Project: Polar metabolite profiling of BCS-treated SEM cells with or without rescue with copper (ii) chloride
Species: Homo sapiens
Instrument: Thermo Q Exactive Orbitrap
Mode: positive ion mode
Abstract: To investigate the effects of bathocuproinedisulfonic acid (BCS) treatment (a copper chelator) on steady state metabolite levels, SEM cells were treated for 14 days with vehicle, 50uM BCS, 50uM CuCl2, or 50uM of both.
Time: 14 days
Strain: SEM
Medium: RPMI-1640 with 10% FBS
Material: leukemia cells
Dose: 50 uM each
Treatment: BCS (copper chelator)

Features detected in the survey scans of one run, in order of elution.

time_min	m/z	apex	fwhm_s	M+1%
9.52	264.071	8.9e4	9	-
9.52	377.048	7.9e4	18	-
9.52	159.113	7.0e4	22	-
9.54	192.024	8.0e5	12	-
9.54	317.082	6.1e5	10	15
9.54	267.097	6.0e5	10	-
9.54	226.038	5.3e5	12	-
9.54	89.055	4.1e5	9	-
9.54	147.092	2.2e5	10	-
9.54	250.051	2.1e5	21	-
9.54	186.016	1.9e5	9	-
9.54	480.112	1.8e5	10	-
9.54	490.175	1.7e5	9	-
9.54	495.074	1.6e5	12	-
9.54	358.367	1.3e5	80	-
9.54	143.107	1.3e5	13	-
9.54	135.060	1.2e5	6	-
9.54	810.500	1.1e5	7	-
9.54	294.081	1.1e5	18	-
9.54	237.196	9.5e4	22	-
9.54	130.773	8.8e4	7	-
9.54	204.087	8.8e4	18	-
9.54	289.053	7.9e4	16	-
9.54	186.149	7.4e4	7	-
9.57	88.039	3.6e5	13	-
9.57	107.065	3.5e5	7	-
9.57	333.059	3.3e5	12	-
9.57	85.028	3.3e5	10	-
9.57	147.190	2.5e5	13	-
9.57	351.032	2.3e5	6	-
9.57	155.107	2.3e5	56	-
9.57	365.104	2.3e5	24	-
9.57	150.076	2.1e5	10	-
9.57	359.147	2.0e5	10	-
9.57	152.128	1.8e5	99	-
9.57	227.102	1.7e5	9	-
9.57	370.002	1.5e5	9	-
9.57	112.076	1.2e5	129	-
9.57	294.116	1.1e5	39	-
9.57	758.212	1.1e5	9	-
9.57	168.011	1.1e5	9	-
9.57	100.039	1.1e5	62	-
9.57	186.124	7.9e4	21	-
9.57	295.210	7.7e4	19	-
9.57	114.055	6.9e4	7	-
9.59	234.077	5.0e5	28	-
9.59	295.112	4.7e5	9	-
9.59	153.071	4.7e5	10	-
9.59	131.047	3.4e5	10	-
9.59	254.019	2.2e5	9	-
9.59	260.027	1.8e5	7	-
9.59	195.003	1.6e5	7	-
9.59	232.093	1.4e5	10	-
9.59	356.070	1.2e5	24	-
9.59	124.039	1.2e5	65	-
9.59	129.333	1.1e5	9	-
9.59	213.094	1.1e5	18	-
9.62	198.053	2.8e5	10	-
9.62	178.024	1.9e5	7	-
9.62	180.087	1.8e5	15	-
9.62	211.096	1.4e5	25	-
9.62	234.019	1.2e5	18	-
9.62	320.036	1.1e5	6	-
9.62	141.051	9.6e4	73	-
9.64	98.984	5.2e5	6	-
9.64	421.110	3.9e5	9	-
9.64	538.134	2.3e5	13	-
9.64	384.113	2.1e5	12	-
9.64	375.089	1.8e5	6	-
9.64	242.077	1.2e5	7	-
9.64	147.080	1.2e5	21	-
9.64	280.101	1.2e5	30	-
9.64	219.174	1.1e5	67	-
9.64	234.149	1.0e5	85	-
9.67	399.127	7.0e5	9	-
9.67	353.107	4.3e5	7	-
9.67	331.001	3.5e5	97	-
9.67	462.146	1.6e5	19	-
9.67	183.101	1.5e5	18	-
9.67	300.006	1.3e5	13	-
9.67	602.026	1.3e5	15	-
9.67	202.977	1.3e5	15	-
9.67	169.122	1.1e5	13	-
9.67	73.065	9.9e4	42	-
9.69	361.089	4.2e5	10	-
9.69	71.073	1.9e5	10	-
9.69	214.180	1.5e5	25	-
9.69	367.093	1.4e5	10	-
9.69	413.020	1.2e5	18	-
9.69	252.997	1.2e5	100	-
9.69	87.104	1.1e5	45	-
9.69	116.107	1.0e5	92	-
9.69	113.060	8.4e4	10	-
9.72	284.032	4.3e5	15	-
9.72	449.087	2.5e5	7	-
9.72	366.022	2.0e5	16	-
9.72	168.123	1.5e5	304	-
9.72	280.162	1.0e5	528	-
9.72	109.101	1.0e5	78	-
9.72	137.096	9.9e4	92	-
9.72	288.046	7.4e4	9	-
9.74	86.096	4.0e5	9	-
9.74	80.973	1.9e5	24	-
9.74	176.055	1.8e5	9	-
9.74	487.072	1.6e5	10	-
9.74	390.102	1.4e5	7	-
9.74	353.122	1.4e5	9	-
9.74	516.152	1.3e5	18	-
9.74	129.139	1.2e5	37	-
9.74	438.219	1.2e5	39	-
9.74	91.783	1.1e5	7	-
9.74	188.128	1.1e5	10	-
9.74	359.561	1.1e5	9	-
9.74	531.135	1.0e5	9	-
9.74	294.579	8.8e4	6	-
9.77	242.126	7.4e5	13	-
9.77	162.076	5.9e5	15	-
9.77	185.291	3.7e5	21	-
9.77	396.162	3.5e5	13	-
9.77	144.065	2.1e5	16	-
9.77	187.080	1.7e5	28	-
9.77	171.101	1.2e5	31	-
9.79	220.081	7.6e5	18	-
9.79	182.866	3.5e5	19	-
9.79	199.144	1.5e5	9	-
9.79	158.165	1.4e5	61	-
9.79	100.076	1.4e5	10	-
9.79	302.107	1.1e5	10	-
9.79	213.123	1.1e5	31	-
9.79	121.028	1.1e5	74	-
9.79	281.139	1.0e5	54	-
9.79	172.170	9.8e4	42	-
9.79	142.123	8.4e4	15	-
9.82	263.049	5.7e5	19	-
9.82	184.087	5.1e5	25	-
9.82	136.060	3.0e5	19	-
9.82	247.140	2.5e5	13	-
9.82	89.060	2.0e5	90	-
9.84	710.112	5.7e5	7	30
9.84	182.868	2.8e5	22	-
9.84	92.046	2.4e5	13	-
9.84	298.096	2.0e5	19	-
9.84	398.080	1.7e5	9	-
9.84	748.092	1.5e5	7	-
9.84	173.165	1.2e5	46	-
9.84	118.065	1.2e5	39	-
9.84	168.011	1.1e5	33	-
9.84	313.175	9.2e4	49	-
9.87	102.128	7.4e5	6	-
9.87	691.132	4.8e5	12	29
9.87	294.054	4.8e5	299	-
9.87	378.067	3.1e5	18	-
9.87	660.100	2.3e5	12	-
9.87	192.138	1.7e5	31	-
9.87	393.289	1.7e5	610	-
9.87	345.104	1.6e5	12	-
9.87	364.072	1.5e5	18	-
9.87	184.040	1.4e5	22	-
9.87	405.196	1.3e5	7	-
9.87	121.045	1.3e5	18	-
9.87	116.034	1.2e5	16	-
9.87	393.101	1.2e5	36	-
9.87	261.071	1.2e5	12	-
9.87	123.080	1.1e5	205	-
9.87	172.097	1.1e5	97	-
9.87	183.029	1.0e5	12	-
9.89	184.050	2.0e5	13	-
9.89	76.458	1.7e5	9	-
9.89	563.120	1.6e5	10	-
9.89	184.091	1.5e5	16	-
9.89	257.148	1.4e5	21	-
9.89	169.086	1.4e5	207	-
9.89	335.081	1.3e5	16	-
9.89	441.269	1.3e5	40	-
9.89	296.097	1.3e5	25	-
9.89	107.070	1.2e5	92	-
9.89	189.123	1.1e5	122	-
9.89	294.116	1.0e5	7	-
9.89	227.183	1.0e5	60	-
9.89	160.097	9.0e4	305	-
9.89	157.122	8.9e4	24	-
9.89	76.458	8.8e4	9	-
9.89	138.052	8.4e4	10	-
9.89	193.159	8.0e4	51	-
9.89	166.086	7.3e4	10	-
9.89	77.027	6.2e4	13	-
9.91	321.092	7.8e5	15	-
9.91	461.358	1.6e5	15	-
9.91	142.050	1.2e5	21	-
9.91	247.088	1.2e5	54	-
9.91	445.381	1.1e5	39	-
9.91	146.045	1.1e5	40	-
9.91	87.044	9.7e4	12	-
9.91	681.477	9.2e4	33	-
9.91	178.123	8.9e4	34	-
9.91	664.454	8.8e4	27	-
9.91	214.099	8.6e4	7	-
9.91	254.108	8.5e4	64	-
9.91	156.102	7.5e4	516	-
9.94	716.152	4.3e5	16	33
9.94	356.086	3.0e5	15	-
9.94	336.139	1.9e5	13	-
9.94	315.079	1.8e5	9	-
9.94	177.033	1.7e5	10	-
9.94	139.112	1.7e5	699	-
9.94	126.266	1.6e5	12	-
9.94	340.988	1.6e5	7	-
9.94	449.336	1.5e5	80	-
9.94	699.057	1.4e5	10	-
9.94	191.128	1.4e5	364	-
9.94	330.008	1.2e5	61	-
9.94	168.069	1.2e5	33	-
9.94	950.925	1.2e5	12	-
9.94	583.045	9.6e4	12	-
9.94	249.108	8.8e4	16	-
9.94	871.067	8.5e4	6	-
9.94	71.572	7.9e4	6	-
9.94	365.205	6.2e4	12	-
9.96	158.154	7.7e5	215	17
9.96	293.097	7.3e5	12	-
9.96	376.025	4.1e5	12	-
9.96	309.078	4.0e5	10	-
9.96	491.090	3.8e5	15	-
9.96	190.047	3.0e5	9	-
9.96	677.076	2.5e5	10	-
9.96	272.999	2.4e5	9	-
9.96	430.037	1.6e5	27	-
9.96	311.068	1.5e5	12	-
9.96	181.122	1.3e5	19	-
9.96	258.984	1.1e5	16	-
9.96	211.169	1.1e5	142	-
9.96	400.242	1.1e5	49	-
9.96	442.036	1.0e5	13	-
9.96	241.154	9.5e4	57	-
9.96	506.256	8.1e4	58	-
9.96	192.087	7.5e4	37	-
9.99	543.026	3.1e5	18	-
9.99	367.015	2.8e5	9	-
9.99	478.098	2.6e5	13	-
9.99	155.010	2.4e5	10	-
9.99	560.076	1.4e5	7	-
9.99	353.020	1.4e5	10	-
9.99	170.045	1.4e5	27	-
9.99	421.321	9.9e4	30	-
9.99	360.149	9.0e4	33	-
9.99	199.017	8.3e4	12	-
9.99	210.977	8.2e4	7	-
9.99	234.097	8.1e4	30	-
9.99	295.210	7.9e4	10	-
9.99	96.044	6.2e4	21	-
10.01	84.044	2.9e5	27	-
10.01	416.052	2.1e5	15	-
10.01	404.999	1.6e5	9	-
10.01	190.071	1.5e5	40	-
10.01	185.293	1.5e5	13	-
10.01	102.091	1.2e5	58	-
10.01	134.081	1.1e5	7	-
10.01	231.074	8.9e4	6	-
10.01	126.055	8.1e4	27	-
10.01	154.086	7.7e4	172	-
10.01	118.122	6.9e4	16	-
10.01	261.242	6.9e4	10	-
10.04	321.053	6.0e5	13	20
10.04	250.998	5.7e5	18	-
10.04	530.054	3.2e5	18	-
10.04	90.091	2.9e5	48	-
10.04	166.063	1.7e5	10	-
10.04	233.174	1.6e5	22	-
10.04	379.106	1.3e5	15	-
10.04	277.054	1.1e5	27	-
10.04	367.004	9.9e4	18	-
10.04	294.116	9.6e4	50	-
10.04	303.081	9.6e4	10	-
10.04	155.034	9.1e4	43	-
10.04	304.051	8.7e4	25	-
10.04	293.195	7.1e4	319	-
10.04	186.149	7.0e4	56	-
10.04	145.986	6.9e4	93	-
10.06	275.135	4.1e5	10	-
10.06	448.047	3.4e5	10	-
10.06	272.980	2.6e5	13	-
10.06	176.962	2.1e5	16	-
10.06	238.092	1.6e5	30	-
10.06	215.066	1.1e5	27	-
10.06	235.169	9.7e4	18	-
10.06	375.001	7.7e4	7	-
10.06	461.206	7.3e4	15	-
10.06	179.128	7.2e4	33	-
10.06	179.064	6.6e4	16	-
10.09	146.980	6.3e5	160	-
10.09	489.114	6.1e5	12	17
10.09	245.077	4.7e5	22	-
10.09	161.128	2.6e5	18	-
10.09	276.118	2.4e5	24	-
10.09	216.985	1.8e5	12	-
10.09	131.034	1.2e5	24	-
10.09	188.055	1.2e5	7	-
10.09	271.104	1.2e5	33	-
10.09	228.050	1.1e5	13	-
10.09	144.048	1.1e5	28	-
10.09	248.076	1.1e5	33	-
10.09	103.955	9.0e4	37	-
10.09	246.061	7.5e4	6	-
10.11	205.082	5.4e5	10	-
10.11	280.102	1.8e5	18	-
10.11	178.071	1.6e5	18	-
10.11	270.044	7.5e4	13	-
10.11	106.086	6.6e4	48	-
10.14	120.065	7.5e5	16	-
10.14	192.050	7.3e5	18	-
10.14	320.108	3.9e5	10	-
10.14	260.076	3.1e5	12	-
10.14	336.022	2.4e5	31	-
10.14	278.086	2.3e5	18	-
10.14	347.096	1.8e5	9	-
10.14	174.040	1.7e5	16	-
10.14	325.042	1.5e5	12	-
10.14	609.116	1.5e5	10	-
10.14	247.045	1.4e5	10	-
10.14	122.071	1.3e5	37	-
10.14	167.068	1.2e5	12	-
10.14	95.102	1.2e5	48	-
10.14	290.269	1.1e5	40	-
10.14	472.128	9.7e4	27	-
10.14	267.084	8.2e4	72	-
10.14	123.092	7.6e4	24	-
10.14	159.113	7.5e4	24	-
10.14	183.029	7.2e4	10	-
10.16	233.027	7.0e5	15	-
10.16	265.111	6.2e5	33	-
10.16	245.113	5.6e5	13	-
10.16	236.076	3.1e5	43	-
10.16	264.071	2.3e5	16	-
10.16	239.128	1.2e5	523	-
10.16	399.109	1.2e5	12	-
10.16	332.156	1.0e5	9	-
10.16	328.109	9.6e4	47	-
10.16	232.081	9.2e4	28	-
10.16	339.026	9.2e4	9	-
10.16	217.082	8.9e4	48	-
10.16	235.056	8.5e4	21	-
10.16	112.039	7.4e4	33	-
10.16	324.091	6.9e4	13	-
10.16	253.180	6.3e4	27	-
10.16	194.066	6.2e4	25	-
10.18	212.043	2.4e5	7	-
10.18	296.063	2.3e5	10	-
10.18	307.063	2.0e5	15	-
10.18	200.056	1.8e5	36	-
10.18	332.044	1.5e5	12	-
10.18	322.016	1.1e5	24	-
10.18	212.055	1.1e5	15	-
10.18	203.062	8.0e4	43	-
10.18	214.099	7.2e4	10	-
10.18	338.034	6.6e4	18	-
10.21	450.017	5.0e5	15	-
10.21	260.053	2.7e5	10	-
10.21	506.013	1.6e5	13	-
10.21	208.081	1.5e5	34	-
10.21	218.066	1.1e5	39	-
10.21	302.107	1.1e5	13	-
10.21	410.021	8.0e4	13	-
10.21	337.000	7.3e4	15	-
10.21	236.998	7.3e4	15	-
10.21	153.127	7.2e4	51	-
10.21	234.061	6.5e4	42	-
10.23	204.086	5.8e5	13	-
10.23	191.066	5.4e5	16	-
10.23	138.055	2.7e5	15	-
10.23	185.056	2.1e5	12	-
10.23	255.065	1.7e5	10	-
10.23	206.066	1.4e5	44	-
10.23	625.111	1.0e5	10	-
10.23	652.049	9.8e4	10	-
10.23	351.091	9.1e4	17	-
10.23	266.115	9.0e4	30	-
10.23	290.086	8.0e4	26	-
10.23	242.066	7.8e4	27	-
10.23	198.040	7.6e4	7	-
10.23	471.999	7.6e4	9	-
10.26	630.067	3.2e5	12	27
10.26	255.009	2.3e5	18	-
10.26	365.067	1.8e5	24	-
10.26	360.113	1.3e5	21	-
10.26	174.998	1.2e5	21	-
10.26	365.104	9.2e4	25	-
10.26	231.061	9.1e4	23	-
10.26	73.065	8.9e4	265	-
10.26	405.008	8.9e4	6	-
10.28	615.149	2.8e5	12	-
10.28	324.058	1.6e5	9	-
10.28	342.102	1.4e5	18	-
10.28	215.055	1.2e5	12	-
10.28	144.066	1.1e5	24	-
10.28	637.133	7.3e4	8	-
10.28	276.195	6.1e4	24	-
10.31	577.088	1.4e5	12	-
10.33	231.097	7.3e5	12	11
10.33	235.092	1.7e5	20	-
10.33	233.065	1.7e5	14	-
